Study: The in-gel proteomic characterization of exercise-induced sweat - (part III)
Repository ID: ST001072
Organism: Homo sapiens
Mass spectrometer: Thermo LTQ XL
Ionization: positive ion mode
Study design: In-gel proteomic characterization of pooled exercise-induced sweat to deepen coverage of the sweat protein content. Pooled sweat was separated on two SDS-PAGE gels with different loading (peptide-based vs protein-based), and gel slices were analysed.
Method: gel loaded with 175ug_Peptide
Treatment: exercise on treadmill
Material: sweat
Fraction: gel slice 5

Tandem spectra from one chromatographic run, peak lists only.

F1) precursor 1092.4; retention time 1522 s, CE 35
vs [> 50 %] at m/z 1074.5,1075.4,1001.5,473.2,832.3.
s [15–50 %] at m/z 861.3,748.5,849.3,831.4,731.3.

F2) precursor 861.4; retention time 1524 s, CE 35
vs [> 50 %] at m/z 843.4,844.4.
s [15–50 %] at m/z 473.3,618.2,601.3,842.6,358.2,826.3,588.3,800.3.

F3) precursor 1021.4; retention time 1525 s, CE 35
vs [> 50 %] at m/z 1004.5.
s [15–50 %] at m/z 1003.7.
m [4–15 %] at m/z 1002.6,949.4,906.6,748.3,473.2,930.0,986.4.
w [≤ 4 %] at m/z 358.3.

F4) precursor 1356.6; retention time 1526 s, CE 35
vs [> 50 %] at m/z 1338.5.
s [15–50 %] at m/z 1339.7,1265.5,981.4,1113.3,999.3,1092.6,748.4,1096.4,1095.3.

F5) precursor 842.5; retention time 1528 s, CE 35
vs [> 50 %] at m/z 824.6,798.5,436.1.
s [15–50 %] at m/z 535.2,553.3,812.6,454.2,825.5,272.1,571.4.

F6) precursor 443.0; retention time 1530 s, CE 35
vs [> 50 %] at m/z 266.0,426.0,425.1.
s [15–50 %] at m/z 265.0,200.1,424.2,323.1.
m [4–15 %] at m/z 434.6,336.1,413.0.

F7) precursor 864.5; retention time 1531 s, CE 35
vs [> 50 %] at m/z 846.5,708.5.
s [15–50 %] at m/z 804.6,820.5.
m [4–15 %] at m/z 802.6,803.8,847.6,664.4,828.6,834.6.

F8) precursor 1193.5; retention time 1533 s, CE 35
vs [> 50 %] at m/z 1175.7,1149.6,1176.7,933.4.
s [15–50 %] at m/z 473.2,1102.2,748.4,1174.1,1174.9,1157.0.

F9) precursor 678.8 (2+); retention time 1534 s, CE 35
vs [> 50 %] at m/z 748.2,861.5,1092.5,659.9,661.3,1021.4.
s [15–50 %] at m/z 660.6,669.6,588.2,547.1.

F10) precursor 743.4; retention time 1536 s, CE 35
vs [> 50 %] at m/z 725.6,724.8.
s [15–50 %] at m/z 699.5,707.2,720.8,628.8,712.0.
m [4–15 %] at m/z 272.2,337.2,713.5.

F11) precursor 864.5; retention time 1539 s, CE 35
vs [> 50 %] at m/z 846.5,708.5.
s [15–50 %] at m/z 804.6,820.5.
m [4–15 %] at m/z 847.6,803.7,690.5,802.6,828.5,834.6.

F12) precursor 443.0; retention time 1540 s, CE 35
vs [> 50 %] at m/z 266.0,425.1.
s [15–50 %] at m/z 426.0,200.0,265.0,424.2,323.1.
m [4–15 %] at m/z 433.5,336.1,434.7.

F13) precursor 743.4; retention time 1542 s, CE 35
vs [> 50 %] at m/z 725.5.
s [15–50 %] at m/z 699.4.
m [4–15 %] at m/z 720.8,628.8,706.7,712.8,255.2,320.1,701.3,723.4.

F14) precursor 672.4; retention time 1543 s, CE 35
vs [> 50 %] at m/z 628.4,654.5,653.8.
s [15–50 %] at m/z 255.1,655.4,557.8,636.0,653.1,577.8.
m [4–15 %] at m/z 637.0.

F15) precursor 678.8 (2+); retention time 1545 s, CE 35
vs [> 50 %] at m/z 661.0,748.4,1092.6,861.4,660.1.
s [15–50 %] at m/z 546.8,1021.5,669.8,659.4,563.9.

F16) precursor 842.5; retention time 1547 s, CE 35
vs [> 50 %] at m/z 824.6,798.5,436.1.
s [15–50 %] at m/z 535.3,553.3,812.5,454.2,824.0,825.5,272.2.

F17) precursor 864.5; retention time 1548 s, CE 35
vs [> 50 %] at m/z 846.5,708.4.
s [15–50 %] at m/z 804.5,820.5.
m [4–15 %] at m/z 802.4,847.6,664.4,803.6,828.7,834.5.

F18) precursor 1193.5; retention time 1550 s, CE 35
vs [> 50 %] at m/z 1175.4,1149.4,1176.6.
s [15–50 %] at m/z 473.4,933.3,1102.3,1157.6,861.2,588.3,1021.5.

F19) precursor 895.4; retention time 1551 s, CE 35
vs [> 50 %] at m/z 851.4.
s [15–50 %] at m/z 791.3,877.4.
m [4–15 %] at m/z 876.1,835.3,876.8,850.1,804.3,777.4,833.3.

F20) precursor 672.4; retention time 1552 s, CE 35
vs [> 50 %] at m/z 628.3,653.8,654.6.
s [15–50 %] at m/z 255.1,655.5,626.7,636.5,625.9.
m [4–15 %] at m/z 557.9,652.1.

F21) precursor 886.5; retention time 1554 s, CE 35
vs [> 50 %] at m/z 842.5.
s [15–50 %] at m/z 868.3,867.4.
m [4–15 %] at m/z 513.4,855.7,865.8,837.8,869.0,849.7.
w [≤ 4 %] at m/z 824.5.

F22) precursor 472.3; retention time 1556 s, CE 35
vs [> 50 %] at m/z 255.1,454.1.
s [15–50 %] at m/z 272.1,455.2,175.1,442.3.
m [4–15 %] at m/z 212.2,426.0,158.0,436.2.

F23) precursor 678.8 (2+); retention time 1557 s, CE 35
vs [> 50 %] at m/z 748.3,660.1,661.0,1092.4,861.3,546.9.
s [15–50 %] at m/z 669.7,1021.4,564.6,642.4.

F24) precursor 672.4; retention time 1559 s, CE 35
vs [> 50 %] at m/z 654.1,628.4.
s [15–50 %] at m/z 655.1,635.6,557.8,255.1,626.0,653.2,642.3.
m [4–15 %] at m/z 652.0.

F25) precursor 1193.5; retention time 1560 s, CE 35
vs [> 50 %] at m/z 1149.5,1175.6,1021.5,933.2,1102.4.
s [15–50 %] at m/z 1174.6,1004.5,1176.6,1158.2,473.3.

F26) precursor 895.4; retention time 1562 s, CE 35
vs [> 50 %] at m/z 851.4,852.5.
s [15–50 %] at m/z 791.4,792.4,768.4,877.5,878.5.
m [4–15 %] at m/z 761.4,834.2,821.4.

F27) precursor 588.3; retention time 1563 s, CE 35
vs [> 50 %] at m/z 570.1,473.2.
s [15–50 %] at m/z 571.2,244.2,569.4,358.3,551.9,474.1,568.1.
m [4–15 %] at m/z 553.1.

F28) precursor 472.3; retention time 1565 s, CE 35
vs [> 50 %] at m/z 255.2.
s [15–50 %] at m/z 453.8,272.1,454.4,442.3,455.2,175.1.
m [4–15 %] at m/z 426.1,436.1,212.2.

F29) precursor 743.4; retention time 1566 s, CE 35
vs [> 50 %] at m/z 725.4.
s [15–50 %] at m/z 699.4,628.8.
m [4–15 %] at m/z 724.2,255.0,721.6,720.8,664.2,712.6,707.0.

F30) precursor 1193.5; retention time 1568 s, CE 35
vs [> 50 %] at m/z 1175.8,1175.0,1021.6,1174.0,1176.6,1102.3,1149.4.
s [15–50 %] at m/z 933.3,950.3,1157.6.

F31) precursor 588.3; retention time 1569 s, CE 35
vs [> 50 %] at m/z 570.1,473.2,571.1.
s [15–50 %] at m/z 569.3,244.2,358.3,551.9,579.2,568.0,543.9.

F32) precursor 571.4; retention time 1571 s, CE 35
vs [> 50 %] at m/z 553.3.
s [15–50 %] at m/z 552.5,255.2,535.1.
m [4–15 %] at m/z 561.7,554.4,476.9,550.8,541.5,527.0.

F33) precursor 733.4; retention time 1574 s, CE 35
vs [> 50 %] at m/z 377.1,716.4,262.0.
s [15–50 %] at m/z 244.1,490.1,245.2,359.1,715.6,357.2,462.1.

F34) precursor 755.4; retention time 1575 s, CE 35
vs [> 50 %] at m/z 627.3.
s [15–50 %] at m/z 738.5,399.1,737.6.
m [4–15 %] at m/z 512.2,610.4,379.2,530.3,609.3.
w [≤ 4 %] at m/z 720.4.

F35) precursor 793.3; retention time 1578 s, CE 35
vs [> 50 %] at m/z 776.3.
s [15–50 %] at m/z 515.2,775.5.
m [4–15 %] at m/z 471.2,758.4,774.5.
w [≤ 4 %] at m/z 759.4,734.4,777.3,679.3.

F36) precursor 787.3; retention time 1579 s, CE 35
vs [> 50 %] at m/z 769.3,544.2,770.2.
s [15–50 %] at m/z 742.3,752.4,768.3,751.5,525.0,543.4,743.3.

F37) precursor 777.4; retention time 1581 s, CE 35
vs [> 50 %] at m/z 760.4,757.4,759.6,401.3.
s [15–50 %] at m/z 534.2,758.7,742.4.
m [4–15 %] at m/z 499.3,649.4,481.3.

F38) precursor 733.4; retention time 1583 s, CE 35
vs [> 50 %] at m/z 377.1,716.4,262.1.
s [15–50 %] at m/z 244.1,490.2,245.1,359.2,357.3,715.5.
m [4–15 %] at m/z 462.3.

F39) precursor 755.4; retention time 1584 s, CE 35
vs [> 50 %] at m/z 627.3.
s [15–50 %] at m/z 738.5,399.2,737.4.
m [4–15 %] at m/z 512.1,610.4,379.3,609.5,530.4.
w [≤ 4 %] at m/z 720.3.

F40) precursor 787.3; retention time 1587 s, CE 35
vs [> 50 %] at m/z 769.4,544.1,770.3.
s [15–50 %] at m/z 768.6,752.3,742.4,751.5,743.3,543.3,525.1.

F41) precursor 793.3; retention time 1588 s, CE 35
vs [> 50 %] at m/z 776.4.
s [15–50 %] at m/z 515.2,775.6.
m [4–15 %] at m/z 471.2,774.6,758.3.
w [≤ 4 %] at m/z 679.2,759.3,777.3,734.4.

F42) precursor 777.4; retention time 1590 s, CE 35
vs [> 50 %] at m/z 760.5,757.4,401.2,759.4.
s [15–50 %] at m/z 758.7,534.2,499.1,649.2,742.4.
m [4–15 %] at m/z 515.2.

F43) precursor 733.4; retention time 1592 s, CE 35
vs [> 50 %] at m/z 377.1,716.3,262.0.
s [15–50 %] at m/z 244.2,490.1,245.2,359.1,715.2,462.1,357.3.

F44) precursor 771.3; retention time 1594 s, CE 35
vs [> 50 %] at m/z 754.4.
s [15–50 %] at m/z 753.5,643.4,528.1,500.2,493.4,736.4,642.8.
m [4–15 %] at m/z 752.6,626.3.

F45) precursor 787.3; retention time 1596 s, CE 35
vs [> 50 %] at m/z 769.3,544.2.
s [15–50 %] at m/z 770.4,752.3,768.6,742.4,751.3,743.5.
m [4–15 %] at m/z 735.3,673.2.

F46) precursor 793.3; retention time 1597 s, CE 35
vs [> 50 %] at m/z 776.3.
s [15–50 %] at m/z 775.5,515.2.
m [4–15 %] at m/z 471.2,774.5.
w [≤ 4 %] at m/z 679.2,759.4,777.3,758.4,734.5.

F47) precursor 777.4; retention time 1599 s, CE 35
vs [> 50 %] at m/z 760.4,757.4,759.5,401.3.
s [15–50 %] at m/z 758.7,534.2,499.4,742.4,649.4.
m [4–15 %] at m/z 756.8.

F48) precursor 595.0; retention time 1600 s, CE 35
vs [> 50 %] at m/z 418.0,266.0.
s [15–50 %] at m/z 475.0,352.0,577.0,578.1.
m [4–15 %] at m/z 472.1,386.0,232.0,265.1.

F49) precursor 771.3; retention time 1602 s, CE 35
vs [> 50 %] at m/z 754.4.
s [15–50 %] at m/z 643.3,753.3,528.1,500.3,493.3,736.4.
m [4–15 %] at m/z 752.3,657.0,642.6.

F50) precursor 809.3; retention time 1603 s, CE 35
vs [> 50 %] at m/z 792.4.
s [15–50 %] at m/z 791.5,764.3,750.2,790.6.
m [4–15 %] at m/z 774.3,765.3,531.3,503.2,695.3.

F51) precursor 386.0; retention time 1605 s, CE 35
vs [> 50 %] at m/z 368.0,367.2.
s [15–50 %] at m/z 266.0,175.0,349.2,377.8,265.1,350.2,342.1.
m [4–15 %] at m/z 200.0.

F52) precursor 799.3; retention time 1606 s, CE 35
vs [> 50 %] at m/z 779.3,782.4.
s [15–50 %] at m/z 781.4,780.4.
m [4–15 %] at m/z 521.3,685.0,763.3,503.3,762.6,764.3.

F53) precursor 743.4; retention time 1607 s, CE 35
vs [> 50 %] at m/z 725.7,724.9.
s [15–50 %] at m/z 699.4,707.8,706.8,723.0,628.9,726.8.
m [4–15 %] at m/z 436.2,272.2.

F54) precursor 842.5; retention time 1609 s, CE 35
vs [> 50 %] at m/z 824.6,798.5.
s [15–50 %] at m/z 436.1,535.2,812.5,825.6,553.3,823.9,454.3.
m [4–15 %] at m/z 255.2.

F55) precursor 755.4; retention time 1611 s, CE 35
vs [> 50 %] at m/z 627.3.
s [15–50 %] at m/z 738.4,399.1,737.4.
m [4–15 %] at m/z 512.2,610.3,379.4,609.2.
w [≤ 4 %] at m/z 530.2,720.4.

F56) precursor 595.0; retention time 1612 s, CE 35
vs [> 50 %] at m/z 418.0,266.0.
s [15–50 %] at m/z 475.1,352.0,578.1,577.1,385.9,232.1.
m [4–15 %] at m/z 472.1,265.0.

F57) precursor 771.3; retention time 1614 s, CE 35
vs [> 50 %] at m/z 754.3.
s [15–50 %] at m/z 643.3,753.3,528.3,500.2,493.4.
m [4–15 %] at m/z 736.3,642.7,752.4,657.0.

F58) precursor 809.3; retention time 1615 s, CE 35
vs [> 50 %] at m/z 792.3.
s [15–50 %] at m/z 791.3,764.3.
m [4–15 %] at m/z 750.4,765.4,790.2,774.4,695.0,531.2,503.2.

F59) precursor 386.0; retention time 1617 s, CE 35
vs [> 50 %] at m/z 368.1,367.3.
s [15–50 %] at m/z 266.0,349.2,175.1,264.9,377.6,350.1,342.0,358.2.

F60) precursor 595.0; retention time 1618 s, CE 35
vs [> 50 %] at m/z 418.1,266.1.
s [15–50 %] at m/z 475.0,352.0,578.1,577.0.
m [4–15 %] at m/z 232.0,265.1,386.1,472.0.

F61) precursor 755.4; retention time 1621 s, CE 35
vs [> 50 %] at m/z 627.3.
s [15–50 %] at m/z 738.5,399.1,737.6.
m [4–15 %] at m/z 512.2,610.4,379.4,609.4,530.3.
w [≤ 4 %] at m/z 494.1.

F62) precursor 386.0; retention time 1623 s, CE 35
vs [> 50 %] at m/z 367.9,367.1.
s [15–50 %] at m/z 266.0,349.3,175.1,264.9,377.5,369.0,350.1,342.0.

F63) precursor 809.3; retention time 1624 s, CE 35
vs [> 50 %] at m/z 792.3,791.5.
s [15–50 %] at m/z 764.3,790.5,765.3,774.3.
m [4–15 %] at m/z 750.5,695.3,503.1,531.4.

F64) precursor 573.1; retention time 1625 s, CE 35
vs [> 50 %] at m/z 554.9,210.1.
s [15–50 %] at m/z 556.0,536.9,458.8,479.0.
m [4–15 %] at m/z 528.0,529.1,554.1,563.8.

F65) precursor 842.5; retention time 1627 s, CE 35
vs [> 50 %] at m/z 824.5,798.5.
s [15–50 %] at m/z 436.2,825.6,812.5,553.3,535.2.
m [4–15 %] at m/z 454.2,472.3,272.2.

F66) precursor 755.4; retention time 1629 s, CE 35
vs [> 50 %] at m/z 627.4.
s [15–50 %] at m/z 738.5,399.2,737.6.
m [4–15 %] at m/z 610.3,512.2,379.2,736.8,609.3.
w [≤ 4 %] at m/z 720.4.

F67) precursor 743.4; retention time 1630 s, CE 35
vs [> 50 %] at m/z 725.5,724.8.
s [15–50 %] at m/z 706.9,699.4,628.9,696.8.
m [4–15 %] at m/z 726.4,713.0,255.2,436.3.

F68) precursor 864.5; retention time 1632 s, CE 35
vs [> 50 %] at m/z 846.6,708.5.
s [15–50 %] at m/z 804.6,845.8,820.5.
m [4–15 %] at m/z 804.0,828.5,826.5,750.0,827.8.

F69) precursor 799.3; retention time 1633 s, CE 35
vs [> 50 %] at m/z 779.4,782.4.
s [15–50 %] at m/z 780.6,781.4.
m [4–15 %] at m/z 521.2,762.6,503.2,685.0,769.3,481.2.

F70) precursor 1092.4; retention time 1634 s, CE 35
vs [> 50 %] at m/z 1073.9.
s [15–50 %] at m/z 1062.0,1064.2,1075.0,1044.3,1048.1.
m [4–15 %] at m/z 1028.4,473.4,760.4,1061.1.

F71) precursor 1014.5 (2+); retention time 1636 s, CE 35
vs [> 50 %] at m/z 993.0.
s [15–50 %] at m/z 974.2,993.6,982.6.
m [4–15 %] at m/z 961.1,984.1,1530.7,996.8,766.0,815.3.

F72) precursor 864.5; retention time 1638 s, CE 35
vs [> 50 %] at m/z 846.6,708.6.
s [15–50 %] at m/z 845.9,804.6,820.5.
m [4–15 %] at m/z 828.6,826.3,749.7,802.7,847.5.

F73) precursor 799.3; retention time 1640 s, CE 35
vs [> 50 %] at m/z 779.4,782.4.
s [15–50 %] at m/z 780.6,781.4.
m [4–15 %] at m/z 521.3,762.4,684.7,763.2,764.3,503.3.

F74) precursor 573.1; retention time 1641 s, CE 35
vs [> 50 %] at m/z 554.6,210.0,555.3.
s [15–50 %] at m/z 556.0,528.4.
m [4–15 %] at m/z 526.9,564.2,537.3,529.4,553.0.

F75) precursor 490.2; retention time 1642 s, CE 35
vs [> 50 %] at m/z 472.1,377.2.
s [15–50 %] at m/z 359.3,262.1,471.3,461.8,473.2,402.1,462.4,454.0.

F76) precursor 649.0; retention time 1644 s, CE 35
vs [> 50 %] at m/z 631.0,630.3.
s [15–50 %] at m/z 632.1,421.0,438.9,497.0,612.9,499.1,530.0,629.2.

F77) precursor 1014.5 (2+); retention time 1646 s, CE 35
vs [> 50 %] at m/z 993.2.
s [15–50 %] at m/z 974.1,992.5.
m [4–15 %] at m/z 982.6,960.9,984.0,1530.7,997.3,996.5,995.7.

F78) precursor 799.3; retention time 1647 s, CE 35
vs [> 50 %] at m/z 779.3.
s [15–50 %] at m/z 782.4,781.5,780.6.
m [4–15 %] at m/z 685.0,521.3,763.1,762.3,764.2.
w [≤ 4 %] at m/z 752.9.

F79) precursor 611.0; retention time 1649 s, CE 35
vs [> 50 %] at m/z 593.1,594.2.
s [15–50 %] at m/z 504.1,459.0,592.0,590.6.
m [4–15 %] at m/z 442.0,574.9,574.0,402.1.

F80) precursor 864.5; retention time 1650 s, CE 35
vs [> 50 %] at m/z 846.4.
s [15–50 %] at m/z 708.4,804.4,820.4,828.1,847.4.
m [4–15 %] at m/z 826.3,845.2,834.7,749.9.

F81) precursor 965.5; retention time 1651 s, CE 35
vs [> 50 %] at m/z 947.4.
s [15–50 %] at m/z 929.2,946.8.
m [4–15 %] at m/z 937.6,917.5,911.5,919.1,447.2,714.3,934.8.

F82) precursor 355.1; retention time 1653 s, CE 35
vs [> 50 %] at m/z 267.0,336.9.
m [4–15 %] at m/z 336.2,311.1,337.9,354.9,285.1,318.8.
w [≤ 4 %] at m/z 261.0,334.8.

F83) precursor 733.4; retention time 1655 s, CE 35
vs [> 50 %] at m/z 377.1,262.0,716.5.
s [15–50 %] at m/z 244.2,490.2,715.7,359.2,245.1,357.2,462.1.

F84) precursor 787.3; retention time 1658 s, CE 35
vs [> 50 %] at m/z 769.3.
s [15–50 %] at m/z 544.3,770.3,752.4,751.6,742.4.
m [4–15 %] at m/z 768.2,672.8,743.4,543.6.

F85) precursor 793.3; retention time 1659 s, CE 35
vs [> 50 %] at m/z 776.3.
s [15–50 %] at m/z 515.2.
m [4–15 %] at m/z 775.1,471.3,758.4,678.8.
w [≤ 4 %] at m/z 774.2,757.2,777.4,759.4.

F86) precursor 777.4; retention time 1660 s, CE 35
vs [> 50 %] at m/z 757.4,760.5,759.5.
s [15–50 %] at m/z 401.2,758.7,742.3,741.0.
m [4–15 %] at m/z 534.3,662.8,499.3.

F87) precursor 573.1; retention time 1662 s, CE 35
vs [> 50 %] at m/z 555.1,554.4,210.0,555.9.
s [15–50 %] at m/z 552.9,536.9.
m [4–15 %] at m/z 563.6,529.1,527.1,572.8.

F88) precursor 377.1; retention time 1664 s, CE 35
vs [> 50 %] at m/z 359.1,360.1,262.1.
s [15–50 %] at m/z 342.0.
m [4–15 %] at m/z 318.1,245.1,347.2,280.9.
w [≤ 4 %] at m/z 376.8,333.0.

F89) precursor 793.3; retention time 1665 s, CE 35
vs [> 50 %] at m/z 776.3.
s [15–50 %] at m/z 515.2,775.2.
m [4–15 %] at m/z 471.2,774.4,758.3.
w [≤ 4 %] at m/z 679.3,759.4,678.5,772.8.

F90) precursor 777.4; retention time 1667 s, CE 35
vs [> 50 %] at m/z 757.3,760.3,759.4.
s [15–50 %] at m/z 401.3,758.7,534.1,499.1,649.5.
m [4–15 %] at m/z 662.9,740.7.

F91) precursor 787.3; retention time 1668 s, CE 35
vs [> 50 %] at m/z 769.2.
s [15–50 %] at m/z 544.2,770.3,752.3.
m [4–15 %] at m/z 672.7,751.3,743.3,525.1,742.3,690.3.

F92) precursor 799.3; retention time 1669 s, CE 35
vs [> 50 %] at m/z 779.3.
s [15–50 %] at m/z 782.4,781.4,780.5.
m [4–15 %] at m/z 762.8,684.8,763.6,521.4,752.6,503.3.

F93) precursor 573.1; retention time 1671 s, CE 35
vs [> 50 %] at m/z 555.0,210.1.
s [15–50 %] at m/z 556.1,554.3,537.0.
m [4–15 %] at m/z 459.0,553.1,529.2,535.0,478.8.

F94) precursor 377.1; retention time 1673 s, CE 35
vs [> 50 %] at m/z 359.1,360.1,262.0.
s [15–50 %] at m/z 342.1.
m [4–15 %] at m/z 245.0,358.4,318.0,281.0.
w [≤ 4 %] at m/z 347.1,330.8.

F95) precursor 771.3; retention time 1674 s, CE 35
vs [> 50 %] at m/z 754.4,753.2,643.3.
s [15–50 %] at m/z 528.1,493.2,500.4,736.4,656.9.
m [4–15 %] at m/z 734.9,737.4.

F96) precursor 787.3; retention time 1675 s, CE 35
vs [> 50 %] at m/z 769.4,544.2.
s [15–50 %] at m/z 770.3,768.5,752.4,742.3,743.4,751.0,673.1,751.7.

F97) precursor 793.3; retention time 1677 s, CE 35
vs [> 50 %] at m/z 776.4.
s [15–50 %] at m/z 775.7,515.3.
m [4–15 %] at m/z 774.8,471.3,758.4,679.3,756.7.
w [≤ 4 %] at m/z 759.4,678.6.

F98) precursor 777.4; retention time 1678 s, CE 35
vs [> 50 %] at m/z 757.4,758.9,760.4.
s [15–50 %] at m/z 401.2,759.7,534.3.
m [4–15 %] at m/z 649.2,499.4,740.8,742.4.

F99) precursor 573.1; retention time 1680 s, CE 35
vs [> 50 %] at m/z 555.0.
s [15–50 %] at m/z 210.0,554.2,556.2,552.9,536.7,563.4.
m [4–15 %] at m/z 526.8,572.8,458.9.

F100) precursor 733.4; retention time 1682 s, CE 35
vs [> 50 %] at m/z 377.1,716.4.
s [15–50 %] at m/z 244.2,262.0,715.1,490.2,245.1,359.2,357.2,472.3.
